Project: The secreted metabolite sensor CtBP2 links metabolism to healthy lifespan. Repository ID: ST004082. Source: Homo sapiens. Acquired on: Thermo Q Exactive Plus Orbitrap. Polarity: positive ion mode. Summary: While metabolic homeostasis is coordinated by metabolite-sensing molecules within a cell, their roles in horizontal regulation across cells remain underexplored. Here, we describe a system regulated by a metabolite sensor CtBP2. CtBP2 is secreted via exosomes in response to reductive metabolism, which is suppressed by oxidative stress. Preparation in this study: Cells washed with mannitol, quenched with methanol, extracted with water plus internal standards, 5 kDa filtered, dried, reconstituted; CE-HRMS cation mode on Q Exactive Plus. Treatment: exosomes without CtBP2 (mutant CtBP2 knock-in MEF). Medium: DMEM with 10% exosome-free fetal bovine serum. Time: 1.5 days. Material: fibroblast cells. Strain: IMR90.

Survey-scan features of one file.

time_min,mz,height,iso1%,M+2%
10.27,295.128,2.4e4,23,-
10.27,111.011,1.4e4,-,-
10.28,323.144,5.7e4,13,-
10.28,248.087,1.8e4,-,-
10.29,249.071,4.7e4,9,-
10.29,181.987,3.4e4,-,-
10.29,375.114,1.6e4,13,-
10.29,122.974,1.1e4,-,-
10.30,659.984,8.5e4,14,7
10.30,116.070,2.6e4,-,-
10.30,262.103,2.0e4,-,-
10.30,136.953,1.9e4,-,-
10.30,137.029,1.6e4,14,-
10.31,288.064,8.3e4,12,4
10.33,221.092,3.8e4,17,-
10.34,168.979,4.8e4,-,-
10.34,170.980,1.6e4,-,-
10.34,180.979,1.2e4,-,-
10.35,277.103,1.5e5,10,2
10.35,141.091,1.5e4,-,-
10.35,252.107,3.3e4,11,-
10.36,113.060,1.3e4,-,-
10.38,118.086,1.3e5,-,-
10.38,164.984,3.7e4,-,-
10.38,162.969,1.1e4,-,-
10.41,308.155,2.1e4,-,-
10.42,296.242,5.9e4,-,-
10.42,320.664,5.5e4,-,-
10.42,395.130,3.0e4,-,-
10.42,748.296,2.3e4,-,-
10.42,330.072,1.4e4,-,-
10.42,162.020,1.3e4,-,-
10.43,68.351,4.3e4,-,-
10.43,246.144,4.1e4,20,-
10.43,132.958,3.7e4,-,-
10.43,583.202,3.5e4,25,-
10.43,162.022,1.9e4,-,-
10.43,130.049,1.6e4,-,-
10.44,233.059,5.8e4,15,-
10.44,84.044,5.7e4,7,-
